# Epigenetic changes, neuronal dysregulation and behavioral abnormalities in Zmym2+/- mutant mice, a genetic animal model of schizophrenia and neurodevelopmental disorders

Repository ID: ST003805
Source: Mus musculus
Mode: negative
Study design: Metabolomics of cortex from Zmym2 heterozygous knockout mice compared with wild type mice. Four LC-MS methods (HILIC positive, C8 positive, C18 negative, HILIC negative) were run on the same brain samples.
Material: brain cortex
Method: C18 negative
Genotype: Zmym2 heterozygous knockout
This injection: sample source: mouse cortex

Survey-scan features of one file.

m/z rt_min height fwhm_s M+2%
579.072 0.90 1.5e6 2 -
470.045 0.90 1.4e6 3 -
650.929 0.90 1.2e6 2 -
336.015 0.90 9.5e5 2 -
258.038 0.90 9.4e5 3 -
530.067 0.90 9.2e5 3 -
439.049 0.90 8.1e5 3 -
503.056 0.90 7.8e5 2 -
261.037 0.90 7.6e5 3 -
328.931 0.90 7.6e5 4 -
294.927 0.90 7.0e5 2 -
353.004 0.90 7.0e5 2 -
174.946 0.90 6.9e5 2 -
231.062 0.90 6.8e5 3 -
689.049 0.90 6.6e5 2 -
341.003 0.90 6.4e5 3 -
83.013 0.90 6.4e5 3 -
397.038 0.90 6.2e5 3 -
161.045 0.90 4.5e5 3 -
396.970 0.90 4.1e5 2 -
254.981 0.90 3.9e5 3 -
174.349 0.90 3.9e5 3 -
344.038 0.90 2.9e6 3 -
211.001 0.90 2.9e6 3 -
445.016 0.90 2.8e6 3 -
273.038 0.90 2.8e6 3 -
417.020 0.90 2.4e6 3 -
462.921 0.90 2.0e6 2 -
469.059 0.90 1.8e6 3 -
110.985 0.90 1.8e6 3 -
361.017 0.90 1.7e6 3 -
436.965 0.90 1.7e6 2 -
379.027 0.90 1.6e6 3 -
639.009 0.90 1.4e6 3 -
421.038 0.90 1.3e6 3 -
323.028 0.90 1.1e6 3 -
586.853 0.90 1.1e6 1 -
212.971 0.90 9.0e5 5 -
248.956 0.90 9.0e5 2 -
560.896 0.90 8.9e5 2 -
320.977 0.90 8.9e5 4 -
519.837 0.90 8.3e5 3 -
496.986 0.90 7.4e5 2 -
349.054 0.90 7.0e5 2 -
401.025 0.90 6.3e5 3 -
92.228 0.90 6.0e5 1 -
296.977 0.90 5.9e5 3 -
608.834 0.90 5.8e5 3 -
556.923 0.90 5.3e5 5 -
477.040 0.90 5.0e5 2 -
308.978 0.90 4.9e5 1 -
629.027 0.90 4.8e5 2 -
658.869 0.90 4.0e5 3 -
80.963 0.90 1.4e6 3 -
298.993 0.90 1.3e6 3 -
223.001 0.90 1.2e6 3 -
101.024 0.90 1.2e6 4 -
298.023 0.90 1.2e6 3 -
348.970 0.90 9.4e5 8 -
525.018 0.90 9.0e5 3 -
268.983 0.90 8.6e5 3 -
282.038 0.90 8.1e5 2 -
371.014 0.90 7.1e5 3 -
587.017 0.90 7.0e5 2 -
748.905 0.90 6.0e5 1 -
511.022 0.90 6.0e5 4 -
426.908 0.90 5.7e5 4 -
354.983 0.90 5.1e5 4 -
192.990 0.90 4.4e5 3 -
328.993 0.90 4.4e5 4 -
163.986 0.90 4.4e5 5 -
112.012 0.90 4.4e5 3 -
243.027 0.91 2.6e6 3 -
447.817 0.91 2.2e6 3 -
302.533 0.91 2.1e6 3 -
526.996 0.91 1.6e6 2 -
340.992 0.91 1.4e6 3 -
85.029 0.91 1.3e6 3 -
446.947 0.91 1.3e6 5 -
320.062 0.91 1.1e6 3 -
327.992 0.91 9.9e5 2 -
510.858 0.91 9.8e5 4 -
451.002 0.91 9.3e5 4 -
316.034 0.91 6.1e5 2 -
388.878 0.91 5.9e5 3 -
624.973 0.91 5.2e5 2 -
535.035 0.91 4.9e5 5 -
426.021 0.91 4.8e5 12 -
287.051 0.91 4.4e5 3 -
349.841 0.91 4.4e5 2 -
208.976 0.91 2.7e6 4 -
386.926 0.91 2.7e6 4 -
152.995 0.91 1.4e6 3 -
548.978 0.91 1.1e6 4 -
672.910 0.91 1.0e6 4 -
268.960 0.91 7.7e5 4 -
544.923 0.91 6.9e5 4 -
624.800 0.91 6.8e5 3 -
185.012 0.91 5.3e5 2 -
106.981 0.91 5.2e5 3 -
126.020 0.91 4.0e5 4 -
250.950 0.92 1.2e6 3 -
431.036 0.92 1.0e6 3 -
348.043 0.92 7.2e5 4 -
608.999 0.92 7.2e5 4 -
646.955 0.92 6.9e5 3 -
275.017 0.92 5.8e5 3 -
164.986 0.92 4.7e5 3 -
330.879 0.92 4.2e5 2 -
288.949 0.92 2.0e6 4 -
484.902 0.92 1.6e6 4 -
526.823 0.92 9.9e5 3 -
226.996 0.92 6.2e5 4 -
598.843 0.92 4.8e5 2 -
97.959 0.92 4.1e5 1 -
266.958 0.93 3.2e6 3 -
194.927 0.93 1.8e6 2 -
178.965 0.93 1.4e6 5 -
333.049 0.93 9.2e5 3 -
458.947 0.93 8.0e5 7 -
252.966 0.93 7.2e5 5 -
330.870 0.93 6.2e5 3 -
79.957 0.93 5.7e5 3 -
132.946 0.93 2.2e6 3 -
198.917 0.93 2.2e6 3 -
166.965 0.93 1.3e6 5 -
94.981 0.93 1.1e6 4 -
428.846 0.93 9.4e5 4 -
135.894 0.93 8.1e5 4 -
304.982 0.93 7.9e5 2 -
197.979 0.93 6.5e5 6 -
190.965 0.93 6.3e5 6 -
206.960 0.93 5.9e5 3 -
435.829 0.93 4.7e5 5 -
174.946 0.93 4.2e5 1 -
296.894 0.93 4.0e5 1 -
222.955 0.94 2.1e6 3 -
186.970 0.94 6.7e5 4 -
286.971 0.94 4.4e5 5 -
434.864 0.94 4.3e5 2 -
294.989 0.94 4.1e5 3 -
240.966 0.94 1.0e6 6 -
316.980 0.94 4.4e5 2 -
250.859 0.94 3.8e5 2 -
136.891 0.94 2.4e6 4 -
154.928 0.94 1.3e6 2 -
206.869 0.94 4.6e5 2 -
207.014 0.95 2.7e6 5 -
144.869 0.95 4.6e5 1 -
186.865 0.95 4.2e5 2 -
156.925 0.95 3.9e5 2 -
92.928 0.95 6.2e5 2 -
407.941 0.95 6.1e5 3 -
94.925 0.95 4.1e5 2 -
236.971 0.96 2.4e6 6 6
366.020 0.96 1.3e6 2 -
309.964 0.96 7.0e5 2 -
247.964 0.96 5.7e5 2 -
80.916 0.96 4.7e5 2 -
505.917 0.96 4.6e5 3 -
127.870 0.96 3.8e5 2 -
231.999 0.96 1.4e6 2 -
391.976 0.96 1.2e6 3 -
341.039 0.96 8.1e5 2 -
456.052 0.96 7.5e5 3 -
315.981 0.96 6.7e5 2 -
125.873 0.96 5.5e5 2 -
298.905 0.96 4.8e5 2 -
233.996 0.96 4.7e5 2 -
604.068 0.96 4.2e5 4 -
221.834 0.96 3.7e5 2 -
122.894 0.96 3.4e5 3 -
166.018 0.97 2.2e6 3 -
279.038 0.97 2.1e6 2 37
491.030 0.97 9.6e5 2 -
166.975 0.97 9.3e5 5 -
485.013 0.97 8.5e5 3 -
413.959 0.97 7.2e5 2 -
216.919 0.97 7.1e5 4 -
174.023 0.97 5.4e5 1 -
174.018 0.97 3.9e5 2 -
195.810 0.97 3.1e6 2 -
199.805 0.97 2.1e6 2 -
279.907 0.97 7.0e5 3 -
336.878 0.97 5.9e5 2 -
393.052 0.97 5.3e5 3 -
726.032 0.97 5.3e5 3 -
582.988 0.97 4.8e5 3 -
201.802 0.97 4.5e5 2 -
387.045 0.97 4.3e5 2 -
160.842 0.97 4.2e5 2 -
334.882 0.97 3.5e5 2 -
422.906 0.97 3.5e5 2 -
439.884 0.97 3.4e5 3 -
174.032 0.98 2.5e6 3 -
174.034 0.98 1.6e6 3 -
243.062 0.98 1.3e6 2 -
562.082 0.98 1.3e6 2 -
360.970 0.98 1.1e6 3 -
174.050 0.98 1.0e6 3 -
310.978 0.98 7.8e5 3 -
216.909 0.98 6.2e5 1 -
380.061 0.98 6.1e5 2 -
353.004 0.98 5.5e5 2 -
568.100 0.98 5.4e5 2 -
422.955 0.98 4.2e5 3 -
174.055 0.98 4.1e5 3 -
628.055 0.98 4.1e5 2 -
579.061 0.98 3.3e5 2 -
156.030 0.98 3.0e6 3 -
174.048 0.98 2.3e6 3 -
282.084 0.98 1.4e6 3 -
174.064 0.98 1.1e6 2 -
365.040 0.98 7.4e5 1 -
404.944 0.98 7.0e5 3 -
310.969 0.98 7.0e5 2 -
174.015 0.98 6.5e5 2 -
406.947 0.98 6.5e5 3 -
272.008 0.98 5.7e5 2 -
316.947 0.98 5.2e5 2 -
731.105 0.98 3.6e5 1 -
648.140 0.98 3.4e5 2 -
463.027 0.98 3.3e5 1 -
273.966 0.98 1.8e6 2 -
633.130 0.98 1.3e6 2 -
418.978 0.98 1.1e6 2 -
289.067 0.98 7.5e5 2 -
442.121 0.98 6.6e5 2 -
402.941 0.98 5.4e5 4 -
174.060 0.98 4.7e5 2 -
238.891 0.98 4.5e5 21 -
405.028 0.98 3.9e5 2 -
271.057 0.98 3.7e5 2 -
387.033 0.98 3.6e5 4 -
196.022 0.99 1.0e6 3 -
286.017 0.99 8.7e5 3 -
535.153 0.99 8.1e5 2 -
464.102 0.99 6.9e5 2 -
341.907 0.99 6.5e5 2 -
418.028 0.99 6.3e5 2 -
174.019 0.99 6.1e5 1 -
163.024 0.99 4.7e5 3 -
242.991 0.99 4.3e5 3 -
268.070 0.99 4.3e5 3 -
174.024 0.99 4.2e5 2 -
401.999 0.99 3.9e5 3 -
178.018 0.99 3.9e5 5 -
420.952 0.99 3.6e5 4 -
333.093 0.99 3.5e5 1 -
521.019 0.99 3.4e5 2 -
512.010 0.99 3.3e5 2 -
145.014 0.99 2.3e6 3 -
401.060 0.99 2.3e6 2 -
500.112 0.99 1.3e6 2 -
357.104 0.99 6.4e5 2 -
548.020 0.99 5.8e5 2 -
516.076 0.99 5.5e5 2 -
423.031 0.99 5.0e5 2 -
517.091 0.99 4.9e5 2 -
473.081 0.99 4.8e5 2 -
563.111 0.99 4.7e5 2 -
224.023 0.99 3.8e5 2 -
423.043 1.00 1.5e6 2 -
342.044 1.00 1.2e6 2 -
346.055 1.00 3.9e5 3 -
409.979 1.00 3.6e5 2 -
240.050 1.00 1.8e6 3 -
396.115 1.00 1.5e6 2 -
226.012 1.00 1.1e6 2 -
607.172 1.00 9.7e5 2 -
286.055 1.00 9.6e5 3 -
146.046 1.00 8.4e5 3 -
629.155 1.00 7.0e5 2 -
403.008 1.00 3.9e5 2 -
439.006 1.00 3.5e5 2 -
476.092 1.01 1.6e6 2 11
221.030 1.01 8.5e5 2 -
283.068 1.01 7.6e5 2 -
279.059 1.01 7.1e5 2 -
432.125 1.01 4.7e5 2 -
110.025 1.01 4.4e5 2 -
185.993 1.01 4.0e5 2 -
231.967 1.01 3.6e5 2 -
144.066 1.01 3.4e5 2 -
117.019 1.01 2.4e6 2 -
130.087 1.01 2.1e6 3 -
129.019 1.01 1.8e6 2 -
382.100 1.01 1.6e6 2 -
71.013 1.01 1.5e6 2 -
132.868 1.01 1.4e6 2 -
662.156 1.01 1.1e6 3 -
134.865 1.01 9.5e5 2 -
316.080 1.01 9.4e5 2 -
247.994 1.01 8.2e5 2 -
241.012 1.01 8.1e5 2 -
101.024 1.01 7.2e5 4 -
187.001 1.01 6.3e5 3 -
136.863 1.01 4.9e5 2 -
189.040 1.01 4.0e5 2 -
142.998 1.01 4.0e5 3 -
187.041 1.01 3.8e5 2 -
365.135 1.02 1.0e6 2 -
231.931 1.02 8.4e5 3 -
309.112 1.02 5.1e5 2 -
145.050 1.02 5.1e5 2 -
202.072 1.02 4.4e5 2 -
146.082 1.02 4.0e5 2 -
307.034 1.02 7.4e5 2 -
175.024 1.02 6.2e5 2 -
227.017 1.02 4.4e5 2 -
254.080 1.02 3.7e5 2 -
201.038 1.02 2.4e6 2 -
103.040 1.02 1.7e6 2 -
208.983 1.02 1.1e6 3 -
146.983 1.02 7.4e5 3 -
147.045 1.02 3.9e5 2 -
252.979 1.02 3.3e5 2 -
140.986 1.03 7.9e5 2 -
276.085 1.03 4.2e5 1 -
210.991 1.03 6.1e5 554 -
208.976 1.03 4.0e5 535 -
157.011 1.04 6.1e5 4 -
210.007 1.04 5.0e5 3 -
218.982 1.04 4.6e5 4 -
216.928 1.04 3.6e5 5 -
198.991 1.04 3.5e5 637 -
140.986 1.05 8.8e5 3 -
226.986 1.05 4.6e5 586 -
259.004 1.05 3.3e5 3 -
129.019 1.06 7.2e5 4 -
164.957 1.07 5.3e5 14 -
259.129 1.07 4.6e5 3 -
604.069 1.12 6.4e5 8 -
588.074 1.12 6.3e5 9 -
140.986 1.14 7.5e5 1 -
140.986 1.16 6.4e5 1 -
302.533 1.17 1.2e6 7 -
88.988 1.17 1.1e6 3 -
293.114 1.17 5.9e5 3 -
565.047 1.17 2.8e6 8 5
357.088 1.17 2.7e6 3 4
628.055 1.17 1.5e6 7 6
146.962 1.17 3.3e5 20 -
399.009 1.19 3.9e5 14 -
535.036 1.19 3.8e5 8 -
353.004 1.19 4.1e5 10 -
88.988 1.20 1.2e6 8 -
360.970 1.20 1.0e6 14 -
140.986 1.20 7.2e5 2 -
140.986 1.21 7.1e5 2 -
135.045 1.21 5.2e5 3 -
123.045 1.23 3.5e5 2 -
78.959 1.23 2.7e6 3 -
368.999 1.23 6.5e5 15 -
140.986 1.25 7.2e5 2 -
784.149 1.30 7.3e5 11 -
140.986 1.32 7.7e5 3 -
78.959 1.34 1.9e6 4 -
88.988 1.34 1.1e6 3 -
421.136 1.36 3.9e5 3 -
375.130 1.36 3.8e5 3 -
117.056 1.36 1.0e6 3 -
190.054 1.36 4.3e5 3 -
88.988 1.40 1.1e6 3 -
140.986 1.40 7.7e5 1 -
98.956 1.40 6.7e5 13 -
140.986 1.43 7.6e5 2 -
78.959 1.45 1.5e6 2 -
88.988 1.45 1.0e6 2 -
163.986 1.45 1.0e6 5 -
96.968 1.46 2.7e6 4 -
140.986 1.46 7.2e5 2 -
146.962 1.46 3.4e5 5 -
89.024 1.48 2.2e6 7 -
78.959 1.48 1.6e6 3 -
88.988 1.48 1.2e6 4 -
140.986 1.48 7.5e5 4 -
455.097 1.48 5.5e5 3 -
129.976 1.48 3.8e5 31 -
103.920 1.49 5.4e5 26 -
160.040 1.52 1.2e6 3 -
88.988 1.55 1.1e6 5 -
103.920 1.55 5.2e5 4 -
140.986 1.57 6.9e5 2 -
98.956 1.58 7.8e5 13 -
129.976 1.61 3.4e5 2 -
88.988 1.62 1.1e6 2 -
129.976 1.65 3.5e5 2 -
88.988 1.66 1.0e6 2 -
103.920 1.66 5.5e5 6 -
87.925 1.67 5.7e5 43 -
96.967 1.70 7.7e5 7 -
146.962 1.70 3.3e5 3 -
140.986 1.71 7.0e5 4 -
98.956 1.75 8.0e5 13 -
78.959 1.75 9.4e5 2 -
140.986 1.77 6.8e5 1 -
78.959 1.78 8.7e5 5 -
96.967 1.81 7.2e5 4 -
140.986 1.81 7.2e5 3 -
